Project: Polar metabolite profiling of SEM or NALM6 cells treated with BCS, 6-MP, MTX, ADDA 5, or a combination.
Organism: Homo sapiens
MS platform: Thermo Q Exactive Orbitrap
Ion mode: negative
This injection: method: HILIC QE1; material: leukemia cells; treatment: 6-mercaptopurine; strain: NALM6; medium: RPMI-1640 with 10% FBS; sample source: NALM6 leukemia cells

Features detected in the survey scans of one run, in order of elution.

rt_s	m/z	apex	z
443	112.988	1.6e6	-
443	106.996	1.5e6	-
443	145.028	1.5e6	-
443	344.031	1.3e6	-
443	361.023	9.6e5	1
443	204.970	8.0e5	-
443	315.017	7.6e5	-
443	378.037	7.6e5	-
443	160.025	5.8e5	-
443	117.008	5.2e5	-
445	306.986	6.3e6	-
445	345.027	6.0e6	1
445	299.022	4.0e6	-
445	249.062	3.3e6	1
445	169.992	2.9e6	-
445	379.033	2.6e6	-
445	144.967	2.5e6	-
445	390.037	2.4e6	-
445	242.080	2.1e6	-
445	155.000	1.6e6	-
445	222.992	1.4e6	-
445	247.046	1.4e6	-
445	283.988	1.4e6	-
445	319.048	1.3e6	1
445	409.044	1.1e6	-
445	155.993	1.0e6	-
445	337.059	9.9e5	-
445	198.004	8.8e5	-
445	235.046	8.7e5	-
445	353.054	8.2e5	1
445	291.084	8.1e5	-
445	130.015	7.5e5	-
445	122.025	7.4e5	-
445	301.038	7.3e5	-
445	298.026	7.1e5	-
445	293.052	6.9e5	-
445	439.149	6.2e5	-
445	83.025	6.1e5	-
445	275.041	6.0e5	-
445	245.031	5.5e5	-
445	137.036	5.0e5	-
445	193.008	4.8e5	-
445	86.001	4.5e5	-
445	237.062	4.4e5	-
445	308.099	4.4e5	-
445	139.999	4.3e5	-
445	276.073	4.2e5	-
445	337.014	4.1e5	-
445	154.993	3.9e5	-
445	334.078	3.8e5	-
445	319.079	3.8e5	-
445	360.026	3.8e5	-
445	351.012	3.7e5	-
448	214.997	6.0e6	-
448	158.994	4.9e6	-
448	305.015	3.3e6	1
448	216.994	1.9e6	-
448	117.019	1.6e6	-
448	307.031	1.2e6	-
448	116.983	1.2e6	-
448	92.928	1.0e6	-
448	178.975	9.8e5	-
448	134.046	7.4e5	-
448	325.042	4.2e5	-
450	96.970	6.0e6	-
450	365.993	5.8e6	1
450	195.811	5.8e6	-
450	231.062	5.0e6	1
450	162.839	4.1e6	-
450	175.025	4.1e6	-
450	383.047	3.8e6	1
450	199.805	3.6e6	-
450	160.842	3.4e6	-
450	215.033	3.2e6	-
450	127.004	3.1e6	-
450	319.048	2.9e6	1
450	390.037	2.9e6	-
450	208.986	2.8e6	-
450	231.051	2.5e6	1
450	249.062	2.3e6	-
450	247.046	2.0e6	-
450	335.017	1.9e6	1
450	118.051	1.8e6	-
450	130.023	1.8e6	-
450	222.992	1.5e6	-
450	155.035	1.4e6	-
450	277.057	1.4e6	-
450	249.025	1.2e6	-
450	185.004	1.1e6	-
450	140.983	1.0e6	-
450	139.985	1.0e6	-
450	83.014	9.5e5	-
450	217.030	9.5e5	-
450	235.046	9.3e5	-
450	210.983	9.2e5	-
450	344.031	9.1e5	-
450	206.031	8.8e5	-
450	166.015	8.6e5	-
450	402.117	8.4e5	-
450	130.051	7.8e5	-
450	179.020	7.6e5	-
450	291.084	7.5e5	-
450	245.030	7.2e5	-
450	426.937	6.8e5	-
450	245.972	6.8e5	-
450	148.033	6.6e5	-
450	237.062	6.1e5	-
450	293.052	5.8e5	-
450	347.043	5.6e5	-
450	586.993	5.6e5	-
450	318.052	5.5e5	-
450	383.064	5.3e5	-
450	230.067	5.2e5	-
450	276.988	5.1e5	-
450	298.026	5.0e5	-
450	276.073	5.0e5	-
450	321.081	4.9e5	-
450	546.959	4.7e5	-
450	334.077	4.6e5	-
450	263.041	4.3e5	-
450	248.973	4.2e5	-
450	144.031	3.9e5	-
451	291.073	8.2e5	-
451	242.080	6.1e6	1
451	292.073	4.3e6	1
451	311.062	4.2e6	-
451	338.078	3.7e6	-
451	371.020	3.6e6	-
451	183.007	3.1e6	-
451	337.058	2.6e6	1
451	353.054	2.4e6	1
451	125.024	2.0e6	-
451	283.987	1.7e6	1
451	141.031	1.7e6	-
451	130.981	1.7e6	-
451	323.062	1.5e6	1
451	152.996	1.5e6	-
451	366.971	1.3e6	-
451	331.072	1.2e6	-
451	382.965	1.1e6	-
451	309.064	1.1e6	-
451	269.880	1.1e6	-
451	506.982	1.0e6	1
451	409.044	9.9e5	1
451	123.062	9.8e5	-
451	275.041	9.4e5	1
451	348.058	9.4e5	-
451	226.013	9.0e5	-
451	423.090	8.6e5	1
451	126.020	8.3e5	-
451	261.062	8.2e5	-
451	273.073	7.1e5	-
451	451.091	7.0e5	-
451	405.068	6.5e5	-
451	143.036	6.5e5	-
451	371.047	6.1e5	-
451	305.052	5.7e5	-
451	321.065	5.6e5	-
451	271.876	5.5e5	-
451	264.073	5.5e5	-
451	409.099	4.9e5	-
451	477.070	4.8e5	-
451	346.031	4.8e5	-
451	274.057	4.5e5	-
451	379.089	4.3e5	-
451	362.994	4.2e5	-
451	391.089	4.1e5	-
451	352.057	4.0e5	-
451	308.068	4.0e5	-
451	336.063	3.9e5	-
451	375.998	3.8e5	-
451	234.062	3.8e5	-
451	349.998	3.7e5	-
456	338.078	6.1e6	-
456	242.080	4.4e6	-
456	383.047	2.4e6	-
456	233.067	2.0e6	-
456	249.062	1.7e6	-
456	231.051	1.6e6	-
456	247.046	1.6e6	-
456	286.003	1.4e6	1
456	357.068	1.3e6	-
456	305.052	1.3e6	-
456	309.047	1.2e6	-
456	319.048	1.2e6	-
456	226.013	1.1e6	-
456	277.057	9.2e5	-
456	283.987	8.7e5	-
456	291.072	8.6e5	-
456	235.046	8.5e5	-
456	249.025	8.4e5	-
456	245.031	7.8e5	-
456	302.052	7.6e5	-
456	261.062	7.3e5	-
456	349.998	7.0e5	-
456	293.052	6.9e5	-
456	371.047	6.9e5	-
456	244.023	6.1e5	-
456	222.992	5.9e5	-
456	275.041	5.7e5	-
456	294.083	5.7e5	-
456	230.067	5.5e5	-
456	262.057	5.0e5	-
456	237.062	5.0e5	-
456	293.076	5.0e5	-
456	287.041	4.8e5	-
456	91.727	4.7e5	-
456	259.985	4.7e5	-
456	232.066	4.6e5	-
456	353.037	4.4e5	-
456	274.057	4.2e5	-
456	422.144	4.1e5	1
456	263.041	4.0e5	-
456	393.080	4.0e5	-
456	229.036	3.8e5	-
457	331.089	6.1e5	-
458	341.975	1.3e6	1
458	307.031	1.3e6	-
458	325.042	6.5e5	-
458	295.067	6.4e5	-
458	222.999	4.9e5	-
458	228.010	4.5e5	-
458	345.068	4.5e5	-
458	355.052	3.7e5	-
461	366.971	1.1e6	-
461	214.985	4.6e5	-
461	362.993	3.8e5	-
462	85.004	8.3e5	-
462	136.033	6.7e5	-
464	343.042	6.3e6	1
464	257.982	3.7e6	-
464	364.058	3.7e6	-
464	94.981	3.7e6	-
464	353.054	3.4e6	1
464	320.063	3.0e6	-
464	98.967	2.9e6	-
464	228.994	2.6e6	1
464	337.042	2.6e6	1
464	139.985	2.5e6	-
464	331.072	2.4e6	-
464	337.059	2.3e6	-
464	291.036	1.9e6	-
464	249.062	1.9e6	1
464	88.040	1.8e6	-
464	335.017	1.7e6	-
464	383.065	1.7e6	-
464	309.064	1.7e6	-
464	85.030	1.6e6	-
464	439.090	1.6e6	1
464	71.014	1.6e6	-
464	291.073	1.6e6	-
464	435.079	1.6e6	-
464	209.030	1.5e6	-
464	233.067	1.4e6	-
464	335.043	1.4e6	1
464	382.966	1.3e6	1
464	247.046	1.3e6	-
464	346.056	1.2e6	1
464	276.073	1.2e6	1
464	133.041	1.2e6	-
464	383.047	1.1e6	-
464	335.063	1.0e6	-
464	179.020	1.0e6	-
464	352.058	1.0e6	-
464	271.058	1.0e6	-
464	484.020	1.0e6	1
464	562.954	9.7e5	-
464	305.052	9.6e5	-
464	130.023	9.5e5	-
464	323.063	9.0e5	-
464	277.057	8.9e5	-
464	283.987	8.9e5	-
464	506.982	8.8e5	-
464	402.014	8.6e5	1
464	80.965	8.5e5	-
464	171.007	8.4e5	-
464	226.013	8.2e5	-
464	222.999	8.2e5	-
464	291.084	8.1e5	-
464	261.062	8.1e5	-
464	294.070	8.0e5	-
464	349.998	7.5e5	-
464	235.046	7.4e5	-
464	231.051	7.3e5	-
464	351.038	7.3e5	-
464	275.041	7.2e5	-
464	280.029	7.0e5	-
464	259.985	6.6e5	-
464	263.041	6.2e5	-
464	255.233	6.2e5	1
464	274.057	5.8e5	-
464	321.081	5.7e5	-
464	83.025	5.7e5	-
464	363.038	5.5e5	-
464	273.073	5.5e5	-
464	249.025	5.4e5	-
464	375.086	5.2e5	-
464	451.091	5.2e5	-
464	230.067	4.9e5	-
464	100.041	4.8e5	-
464	318.096	4.8e5	-
464	251.077	4.7e5	-
464	336.063	4.7e5	-
464	287.042	4.7e5	-
464	272.089	4.4e5	-
464	284.042	4.4e5	-
464	357.068	4.4e5	-
464	280.973	4.3e5	-
464	438.094	4.2e5	-
464	237.062	4.0e5	-
464	308.068	4.0e5	-
464	229.036	3.9e5	-
464	586.993	3.9e5	-
464	345.027	3.7e5	-
467	245.972	2.0e6	-
469	144.007	2.0e6	-
470	265.057	5.8e6	1
470	96.970	5.5e6	-
470	105.019	5.4e6	-
470	201.052	4.2e6	-
470	435.079	3.7e6	1
470	662.103	3.0e6	1
470	169.992	3.0e6	-
470	320.063	2.9e6	1
470	335.017	2.9e6	1
470	540.055	2.7e6	1
470	338.078	2.7e6	-
470	215.033	2.6e6	-
470	364.058	2.5e6	-
470	123.999	2.3e6	-
470	98.967	2.2e6	-
470	353.054	2.1e6	-
470	125.024	2.1e6	-
470	137.036	2.0e6	-
470	117.019	1.9e6	-
470	88.988	1.9e6	-
470	75.009	1.7e6	-
470	309.064	1.6e6	1
470	346.056	1.6e6	-
470	291.073	1.6e6	-
470	261.062	1.6e6	1
470	151.051	1.5e6	-
470	88.040	1.5e6	-
470	364.991	1.5e6	-
470	130.015	1.5e6	-
470	703.997	1.5e6	-
470	199.983	1.5e6	-
470	169.062	1.4e6	-
470	103.004	1.4e6	-
470	123.009	1.4e6	-
470	88.004	1.4e6	-
470	698.080	1.4e6	1
470	276.073	1.4e6	-
470	141.019	1.3e6	-
470	80.965	1.2e6	-
470	379.033	1.2e6	-
470	152.989	1.2e6	-
470	184.991	1.2e6	-
470	215.056	1.2e6	-
470	121.041	1.2e6	-
470	145.020	1.0e6	-
470	383.048	1.0e6	-
470	130.051	9.7e5	-
470	263.041	9.5e5	-
470	323.063	9.1e5	-
470	141.031	8.8e5	-
470	409.099	8.8e5	1
470	292.067	8.7e5	1
470	426.938	8.5e5	-
470	155.035	8.4e5	-
470	275.041	8.4e5	-
470	212.003	8.4e5	-
470	181.992	8.1e5	-
470	143.035	7.9e5	-
470	138.002	7.8e5	-
470	168.984	7.8e5	-
470	291.084	7.8e5	-
470	334.077	7.7e5	-
470	133.041	7.7e5	-
470	231.062	7.7e5	-
470	166.015	7.6e5	-
470	291.036	7.5e5	-
470	287.041	7.5e5	-
470	461.013	7.4e5	-
470	172.025	7.4e5	-
470	505.003	7.3e5	1
470	180.991	7.2e5	-
470	409.044	6.9e5	-
470	158.993	6.7e5	-
470	230.067	6.7e5	-
470	339.996	6.7e5	-
470	217.036	6.6e5	-
470	193.035	6.6e5	-
470	465.070	6.6e5	-
470	281.470	6.6e5	2
470	576.032	6.5e5	1
470	102.020	6.4e5	-
470	153.031	6.3e5	-
470	365.994	6.2e5	-
470	345.028	6.1e5	-
